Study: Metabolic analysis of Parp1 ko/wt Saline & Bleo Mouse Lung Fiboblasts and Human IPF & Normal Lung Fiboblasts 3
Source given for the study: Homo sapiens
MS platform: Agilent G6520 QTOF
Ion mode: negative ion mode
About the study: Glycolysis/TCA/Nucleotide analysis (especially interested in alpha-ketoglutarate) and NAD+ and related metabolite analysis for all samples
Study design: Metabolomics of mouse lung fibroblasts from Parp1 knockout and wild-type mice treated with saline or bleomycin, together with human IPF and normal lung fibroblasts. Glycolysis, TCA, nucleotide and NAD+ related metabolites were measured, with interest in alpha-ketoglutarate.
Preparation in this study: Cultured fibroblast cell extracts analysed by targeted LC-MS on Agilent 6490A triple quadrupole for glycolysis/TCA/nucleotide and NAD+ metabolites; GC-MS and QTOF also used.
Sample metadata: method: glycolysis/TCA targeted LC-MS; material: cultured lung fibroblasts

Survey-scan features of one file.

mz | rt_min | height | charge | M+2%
284.267 | 15.90 | 1.0e3 | - | -
248.046 | 15.90 | 7.4e2 | - | -
197.807 | 15.92 | 8.1e2 | - | -
235.182 | 15.93 | 6.2e2 | - | -
136.932 | 15.95 | 8.1e2 | - | -
253.219 | 15.97 | 6.2e2 | - | -
152.935 | 15.98 | 7.0e2 | - | -
263.050 | 15.98 | 6.1e2 | - | -
242.077 | 15.98 | 6.0e2 | - | -
785.978 | 16.00 | 9.5e2 | - | -
195.810 | 16.00 | 7.4e2 | - | -
260.025 | 16.00 | 6.1e2 | - | -
856.981 | 16.02 | 8.7e2 | - | -
882.022 | 16.02 | 6.0e2 | - | -
1176.239 | 16.03 | 7.2e2 | - | -
234.925 | 16.05 | 8.3e2 | - | -
982.309 | 16.05 | 8.0e2 | - | -
176.044 | 16.07 | 8.0e2 | - | -
209.932 | 16.07 | 7.4e2 | - | -
261.058 | 16.08 | 1.4e3 | - | -
1008.013 | 16.08 | 7.4e2 | - | -
339.030 | 16.08 | 6.7e2 | - | -
234.921 | 16.10 | 8.4e2 | - | -
760.262 | 16.10 | 8.0e2 | - | -
460.304 | 16.10 | 6.0e2 | - | -
288.907 | 16.12 | 1.5e3 | - | -
193.052 | 16.12 | 7.8e2 | - | -
250.980 | 16.12 | 6.2e2 | - | -
364.887 | 16.13 | 6.3e2 | - | -
233.923 | 16.15 | 9.2e2 | - | -
299.006 | 16.17 | 7.9e2 | - | -
345.086 | 16.18 | 7.9e2 | - | -
1007.981 | 16.18 | 7.4e2 | - | -
209.931 | 16.18 | 6.4e2 | - | -
258.917 | 16.20 | 9.2e2 | - | -
174.954 | 16.20 | 9.1e2 | - | -
241.217 | 16.23 | 1.1e3 | - | -
984.009 | 16.23 | 9.4e2 | - | -
311.168 | 16.25 | 6.7e2 | - | -
442.110 | 16.27 | 7.7e2 | - | -
379.211 | 16.28 | 7.1e2 | - | -
345.031 | 16.30 | 1.3e3 | - | -
401.990 | 16.33 | 1.5e3 | - | -
260.087 | 16.33 | 1.4e3 | - | -
330.056 | 16.35 | 1.6e3 | - | -
403.987 | 16.35 | 1.0e3 | - | -
310.074 | 16.35 | 6.2e2 | - | -
1007.998 | 16.35 | 5.9e2 | - | -
197.057 | 16.37 | 9.1e2 | - | -
242.079 | 16.37 | 8.2e2 | - | -
179.044 | 16.37 | 6.3e2 | - | -
155.082 | 16.38 | 7.7e2 | - | -
679.091 | 16.38 | 7.3e2 | - | -
274.081 | 16.38 | 6.6e2 | - | -
184.108 | 16.38 | 6.5e2 | - | -
305.021 | 16.38 | 6.3e2 | - | -
210.089 | 16.40 | 1.1e3 | - | -
193.054 | 16.40 | 8.8e2 | - | -
366.039 | 16.40 | 8.1e2 | - | -
939.997 | 16.40 | 6.2e2 | - | -
177.035 | 16.42 | 1.4e3 | - | -
248.077 | 16.42 | 1.1e3 | - | -
210.086 | 16.42 | 9.3e2 | - | -
255.079 | 16.42 | 6.5e2 | - | -
229.095 | 16.42 | 6.5e2 | - | -
116.967 | 16.43 | 8.7e2 | - | -
160.008 | 16.45 | 1.0e3 | - | -
143.107 | 16.45 | 1.0e3 | - | -
198.086 | 16.45 | 6.3e2 | - | -
318.075 | 16.47 | 1.6e3 | - | -
581.953 | 16.47 | 6.3e2 | - | -
168.039 | 16.47 | 5.8e2 | - | -
1029.437 | 16.47 | 5.6e2 | 1 | -
653.117 | 16.48 | 8.1e2 | - | -
354.051 | 16.48 | 7.7e2 | - | -
345.036 | 16.50 | 1.3e3 | - | -
145.059 | 16.50 | 8.5e2 | - | -
210.932 | 16.52 | 1.6e3 | - | -
958.394 | 16.52 | 7.5e2 | - | -
307.236 | 16.52 | 6.9e2 | - | -
229.088 | 16.52 | 5.8e2 | - | -
243.098 | 16.52 | 5.6e2 | - | -
121.032 | 16.55 | 9.2e2 | - | -
514.218 | 16.55 | 7.3e2 | - | -
174.987 | 16.57 | 7.7e2 | - | -
174.956 | 16.57 | 6.6e2 | - | -
229.083 | 16.58 | 8.1e2 | - | -
642.209 | 16.58 | 6.6e2 | 1 | -
209.931 | 16.58 | 6.4e2 | - | -
136.936 | 16.62 | 8.1e2 | - | -
197.810 | 16.62 | 6.1e2 | - | -
261.060 | 16.63 | 1.6e3 | - | -
258.921 | 16.63 | 1.0e3 | - | -
176.988 | 16.63 | 7.5e2 | - | -
192.957 | 16.63 | 6.9e2 | - | -
641.209 | 16.65 | 1.6e3 | 1 | 23
309.087 | 16.65 | 1.1e3 | - | -
661.373 | 16.65 | 5.7e2 | - | -
130.087 | 16.67 | 8.5e2 | - | -
136.891 | 16.67 | 7.3e2 | - | -
235.180 | 16.67 | 7.2e2 | - | -
259.129 | 16.68 | 9.7e2 | - | -
288.910 | 16.70 | 1.1e3 | - | -
258.918 | 16.70 | 9.5e2 | - | -
194.906 | 16.70 | 9.0e2 | - | -
193.056 | 16.70 | 8.2e2 | - | -
581.960 | 16.70 | 7.2e2 | - | -
305.024 | 16.70 | 6.1e2 | - | -
121.030 | 16.72 | 8.1e2 | - | -
197.807 | 16.72 | 7.2e2 | - | -
325.018 | 16.73 | 9.1e2 | - | -
171.100 | 16.75 | 1.1e3 | - | -
132.865 | 16.75 | 8.0e2 | - | -
174.987 | 16.75 | 7.2e2 | - | -
187.098 | 16.75 | 6.5e2 | - | -
310.102 | 16.75 | 6.1e2 | - | -
234.923 | 16.75 | 5.9e2 | - | -
994.027 | 16.77 | 6.0e2 | - | -
284.123 | 16.78 | 1.2e3 | - | -
227.200 | 16.78 | 8.9e2 | - | -
136.933 | 16.78 | 8.0e2 | - | -
199.072 | 16.78 | 7.8e2 | - | -
259.123 | 16.78 | 7.7e2 | - | -
333.098 | 16.80 | 1.0e3 | - | -
260.091 | 16.80 | 9.1e2 | - | -
234.918 | 16.80 | 6.8e2 | - | -
177.036 | 16.80 | 6.7e2 | - | -
1007.988 | 16.82 | 5.8e2 | - | -
145.061 | 16.83 | 1.1e3 | - | -
144.063 | 16.83 | 9.6e2 | - | -
693.971 | 16.83 | 6.9e2 | - | -
257.075 | 16.83 | 6.2e2 | - | -
158.081 | 16.83 | 6.2e2 | - | -
174.953 | 16.83 | 5.6e2 | - | -
241.217 | 16.85 | 1.3e3 | - | -
285.099 | 16.85 | 1.2e3 | - | -
267.090 | 16.85 | 1.2e3 | - | -
223.018 | 16.85 | 6.8e2 | - | -
305.026 | 16.85 | 6.5e2 | - | -
274.107 | 16.87 | 1.6e3 | - | -
351.100 | 16.87 | 1.3e3 | - | -
208.071 | 16.87 | 7.1e2 | - | -
305.939 | 16.87 | 5.7e2 | - | -
260.088 | 16.88 | 8.0e2 | - | -
454.106 | 16.88 | 6.1e2 | - | -
233.078 | 16.90 | 1.6e3 | - | -
239.061 | 16.90 | 9.6e2 | - | -
562.135 | 16.90 | 9.2e2 | - | -
285.104 | 16.90 | 8.7e2 | - | -
232.065 | 16.90 | 8.5e2 | - | -
273.125 | 16.90 | 8.4e2 | - | -
409.062 | 16.90 | 6.5e2 | - | -
192.022 | 16.92 | 1.6e3 | - | -
136.920 | 16.92 | 8.6e2 | - | -
215.126 | 16.92 | 7.5e2 | - | -
170.902 | 16.92 | 7.2e2 | - | -
116.072 | 16.92 | 7.1e2 | - | -
290.099 | 16.93 | 1.4e3 | - | -
120.980 | 16.93 | 1.0e3 | - | -
517.110 | 16.93 | 9.4e2 | - | -
144.067 | 16.93 | 8.4e2 | - | -
369.065 | 16.93 | 8.3e2 | - | -
171.136 | 16.93 | 8.1e2 | - | -
247.983 | 16.93 | 7.6e2 | - | -
373.081 | 16.93 | 7.2e2 | - | -
443.048 | 16.93 | 7.0e2 | - | -
267.987 | 16.93 | 6.5e2 | - | -
259.027 | 16.93 | 6.1e2 | - | -
219.066 | 16.95 | 1.2e3 | - | -
130.051 | 16.95 | 1.1e3 | - | -
193.052 | 16.95 | 9.1e2 | - | -
984.001 | 16.97 | 1.3e3 | - | -
291.095 | 16.97 | 6.7e2 | - | -
130.083 | 16.97 | 6.3e2 | - | -
299.001 | 16.97 | 5.9e2 | - | -
129.019 | 16.98 | 9.2e2 | - | -
334.029 | 16.98 | 7.4e2 | - | -
290.042 | 17.00 | 1.4e3 | - | -
176.983 | 17.00 | 8.6e2 | - | -
663.085 | 17.00 | 7.2e2 | - | -
273.121 | 17.02 | 8.8e2 | - | -
288.003 | 17.02 | 5.9e2 | - | -
261.061 | 17.03 | 1.4e3 | - | -
235.178 | 17.03 | 6.7e2 | - | -
173.081 | 17.05 | 1.0e3 | - | -
130.085 | 17.05 | 8.7e2 | - | -
135.022 | 17.05 | 8.5e2 | - | -
131.034 | 17.05 | 6.5e2 | - | -
142.019 | 17.07 | 5.7e2 | - | -
540.054 | 17.08 | 8.7e2 | - | -
152.045 | 17.08 | 6.8e2 | - | -
314.963 | 17.08 | 6.7e2 | - | -
223.021 | 17.08 | 6.4e2 | - | -
238.978 | 17.08 | 5.9e2 | - | -
166.975 | 17.10 | 6.1e2 | - | -
284.266 | 17.15 | 1.2e3 | - | -
1005.969 | 17.15 | 1.0e3 | - | -
281.248 | 17.15 | 8.5e2 | - | -
176.043 | 17.15 | 8.0e2 | - | -
939.999 | 17.15 | 5.8e2 | - | -
302.943 | 17.17 | 1.5e3 | - | -
190.016 | 17.17 | 8.8e2 | - | -
152.937 | 17.17 | 8.6e2 | - | -
168.984 | 17.17 | 6.3e2 | - | -
132.029 | 17.18 | 1.5e3 | - | -
171.137 | 17.18 | 1.2e3 | - | -
235.991 | 17.18 | 9.8e2 | - | -
176.983 | 17.18 | 9.5e2 | - | -
316.973 | 17.18 | 5.7e2 | - | -
288.967 | 17.20 | 7.6e2 | - | -
116.004 | 17.20 | 6.8e2 | - | -
325.040 | 17.20 | 6.7e2 | - | -
304.942 | 17.22 | 7.7e2 | - | -
68.050 | 17.22 | 7.0e2 | - | -
198.998 | 17.23 | 1.4e3 | - | -
322.998 | 17.23 | 1.4e3 | - | -
536.084 | 17.23 | 1.4e3 | - | -
289.094 | 17.23 | 1.0e3 | - | -
1042.032 | 17.25 | 9.8e2 | - | -
299.005 | 17.25 | 7.5e2 | - | -
193.055 | 17.25 | 6.4e2 | - | -
426.985 | 17.25 | 6.2e2 | - | -
411.005 | 17.25 | 5.9e2 | - | -
314.966 | 17.27 | 1.3e3 | - | -
401.020 | 17.27 | 1.2e3 | - | -
308.079 | 17.27 | 8.6e2 | - | -
375.029 | 17.27 | 7.7e2 | - | -
208.072 | 17.27 | 6.1e2 | - | -
319.033 | 17.27 | 5.6e2 | - | -
583.065 | 17.28 | 1.4e3 | - | -
489.039 | 17.28 | 1.4e3 | - | -
231.020 | 17.28 | 9.4e2 | - | -
136.934 | 17.28 | 8.3e2 | - | -
344.026 | 17.28 | 7.0e2 | - | -
305.037 | 17.30 | 1.5e3 | - | -
391.002 | 17.30 | 8.4e2 | - | -
519.047 | 17.30 | 8.2e2 | - | -
531.088 | 17.30 | 7.8e2 | - | -
709.941 | 17.30 | 7.0e2 | - | -
118.940 | 17.30 | 6.6e2 | - | -
1008.005 | 17.30 | 6.1e2 | 1 | -
525.066 | 17.32 | 1.5e3 | - | -
404.041 | 17.32 | 1.1e3 | - | -
332.953 | 17.32 | 1.0e3 | - | -
338.977 | 17.32 | 1.0e3 | - | -
1080.006 | 17.32 | 6.4e2 | - | -
316.978 | 17.33 | 1.1e3 | - | -
386.996 | 17.33 | 8.1e2 | - | -
357.092 | 17.33 | 6.8e2 | - | -
136.890 | 17.33 | 5.7e2 | - | -
134.898 | 17.35 | 1.3e3 | - | -
609.078 | 17.35 | 1.2e3 | - | -
194.911 | 17.35 | 8.6e2 | - | -
343.017 | 17.35 | 7.6e2 | - | -
378.967 | 17.35 | 7.2e2 | - | -
399.005 | 17.35 | 6.4e2 | - | -
741.994 | 17.37 | 1.1e3 | - | -
494.045 | 17.38 | 1.3e3 | - | -
646.026 | 17.38 | 9.1e2 | - | -
763.982 | 17.38 | 7.6e2 | - | -
607.292 | 17.38 | 6.1e2 | - | -
223.018 | 17.38 | 6.0e2 | - | -
260.024 | 17.40 | 1.6e3 | - | -
726.024 | 17.42 | 8.9e2 | - | -
306.995 | 17.42 | 7.2e2 | - | -
394.940 | 17.42 | 7.0e2 | - | -
291.023 | 17.42 | 6.9e2 | - | -
116.970 | 17.43 | 1.4e3 | - | -
684.048 | 17.43 | 1.1e3 | - | -
285.099 | 17.43 | 9.0e2 | - | -
171.139 | 17.43 | 8.2e2 | - | -
701.990 | 17.43 | 7.9e2 | - | -
978.977 | 17.43 | 6.4e2 | - | -
311.167 | 17.43 | 5.9e2 | - | -
261.056 | 17.45 | 1.1e3 | - | -
246.968 | 17.45 | 1.0e3 | - | -
455.091 | 17.45 | 9.1e2 | - | -
156.987 | 17.45 | 8.5e2 | - | -
522.039 | 17.45 | 6.8e2 | - | -
523.042 | 17.47 | 7.2e2 | - | -
717.959 | 17.47 | 6.1e2 | - | -
535.038 | 17.48 | 9.5e2 | - | -
282.024 | 17.48 | 8.7e2 | - | -
503.085 | 17.48 | 7.8e2 | - | -
357.088 | 17.48 | 5.8e2 | - | -
455.098 | 17.50 | 1.1e3 | - | -
426.079 | 17.50 | 1.1e3 | - | -
282.020 | 17.50 | 1.0e3 | - | -
444.027 | 17.50 | 8.5e2 | - | -
270.942 | 17.50 | 7.8e2 | - | -
194.908 | 17.50 | 7.8e2 | - | -
366.925 | 17.50 | 5.7e2 | - | -
198.954 | 17.50 | 5.6e2 | - | -
702.064 | 17.53 | 1.1e3 | - | -
211.123 | 17.53 | 5.6e2 | - | -
171.135 | 17.55 | 1.0e3 | - | -
686.089 | 17.55 | 9.1e2 | - | -
205.981 | 17.55 | 7.4e2 | - | -
424.036 | 17.55 | 6.4e2 | - | -
660.959 | 17.55 | 6.3e2 | - | -
463.034 | 17.55 | 5.8e2 | - | -
176.983 | 17.57 | 8.7e2 | - | -
272.087 | 17.57 | 6.4e2 | - | -
693.971 | 17.57 | 5.7e2 | - | -
984.006 | 17.58 | 1.0e3 | - | -
156.991 | 17.58 | 7.3e2 | - | -
275.086 | 17.60 | 1.4e3 | - | -
145.014 | 17.60 | 7.3e2 | - | -
487.287 | 17.60 | 6.9e2 | - | -
134.044 | 17.60 | 6.2e2 | - | -
330.913 | 17.60 | 5.8e2 | - | -
136.934 | 17.62 | 9.6e2 | - | -
424.029 | 17.62 | 6.8e2 | - | -
404.011 | 17.63 | 1.4e3 | - | -
261.056 | 17.63 | 1.1e3 | - | -
421.978 | 17.63 | 7.2e2 | - | -
166.020 | 17.63 | 6.4e2 | - | -
328.055 | 17.63 | 6.2e2 | - | -
419.984 | 17.65 | 1.2e3 | - | -
258.918 | 17.65 | 1.1e3 | - | -
1176.237 | 17.65 | 9.8e2 | - | -
406.010 | 17.65 | 6.1e2 | - | -
122.906 | 17.67 | 7.7e2 | - | -
396.956 | 17.67 | 6.3e2 | - | -
77.038 | 17.68 | 6.5e2 | - | -
292.889 | 17.68 | 5.7e2 | - | -
961.004 | 17.70 | 8.4e2 | - | -
132.934 | 17.70 | 7.2e2 | - | -
142.020 | 17.70 | 7.1e2 | - | -
178.842 | 17.70 | 6.6e2 | - | -
1007.993 | 17.70 | 6.1e2 | - | -
299.001 | 17.72 | 8.5e2 | - | -
285.097 | 17.73 | 1.1e3 | - | -
288.913 | 17.73 | 1.0e3 | - | -
380.991 | 17.73 | 7.6e2 | - | -
200.986 | 17.75 | 9.5e2 | - | -
338.065 | 17.75 | 7.7e2 | - | -
421.001 | 17.75 | 7.4e2 | - | -
235.179 | 17.77 | 6.4e2 | - | -
285.100 | 17.80 | 1.2e3 | - | -
275.085 | 17.80 | 8.9e2 | - | -
192.959 | 17.80 | 6.6e2 | - | -
112.936 | 17.82 | 1.4e3 | - | -
176.979 | 17.83 | 9.8e2 | - | -
193.052 | 17.83 | 9.7e2 | - | -
132.938 | 17.83 | 7.1e2 | - | -
230.913 | 17.85 | 6.7e2 | - | -
172.898 | 17.85 | 6.0e2 | - | -
272.873 | 17.87 | 1.0e3 | - | -
168.991 | 17.88 | 1.4e3 | - | -
312.894 | 17.88 | 1.3e3 | - | -
252.923 | 17.88 | 1.1e3 | - | -
198.916 | 17.88 | 7.9e2 | - | -
324.945 | 17.90 | 1.3e3 | - | -
192.955 | 17.90 | 1.1e3 | - | -
227.201 | 17.90 | 8.9e2 | - | -
171.007 | 17.90 | 6.4e2 | - | -
352.857 | 17.90 | 6.4e2 | - | -
216.926 | 17.92 | 1.6e3 | - | -
261.060 | 17.92 | 1.3e3 | - | -
330.895 | 17.92 | 9.8e2 | - | -
299.008 | 17.92 | 8.6e2 | - | -
887.985 | 17.92 | 6.1e2 | - | -
1063.015 | 17.92 | 5.6e2 | - | -
194.945 | 17.93 | 1.6e3 | - | -
194.904 | 17.93 | 1.4e3 | - | -
308.075 | 17.93 | 7.4e2 | - | -
208.072 | 17.93 | 6.7e2 | - | -
150.939 | 17.93 | 5.7e2 | - | -
307.077 | 17.95 | 1.5e3 | - | -
194.942 | 17.97 | 1.5e3 | - | -
78.958 | 17.97 | 1.3e3 | - | -
285.098 | 17.98 | 1.3e3 | - | -
291.029 | 17.98 | 7.7e2 | - | -
176.045 | 17.98 | 6.8e2 | - | -
336.893 | 17.98 | 5.6e2 | - | -
170.902 | 18.00 | 1.2e3 | - | -
307.082 | 18.00 | 1.1e3 | - | -
882.022 | 18.00 | 6.1e2 | - | -
192.958 | 18.05 | 1.1e3 | - | -
288.909 | 18.07 | 1.2e3 | - | -
171.103 | 18.07 | 8.9e2 | - | -
310.895 | 18.07 | 5.7e2 | - | -
248.041 | 18.08 | 7.6e2 | - | -
299.001 | 18.08 | 5.8e2 | - | -
209.934 | 18.08 | 5.7e2 | - | -
604.068 | 18.10 | 1.4e3 | - | -
323.030 | 18.12 | 8.4e2 | - | -
227.201 | 18.12 | 6.9e2 | - | -
136.862 | 18.13 | 1.6e3 | - | -
152.937 | 18.13 | 6.9e2 | - | -
192.955 | 18.15 | 9.8e2 | - | -
307.077 | 18.15 | 8.9e2 | - | -
325.017 | 18.15 | 8.4e2 | - | -
285.101 | 18.17 | 1.1e3 | - | -
299.005 | 18.18 | 7.8e2 | - | -
433.298 | 18.18 | 5.7e2 | - | -
246.887 | 18.20 | 1.1e3 | - | -
176.980 | 18.20 | 9.1e2 | - | -
274.050 | 18.20 | 9.0e2 | - | -
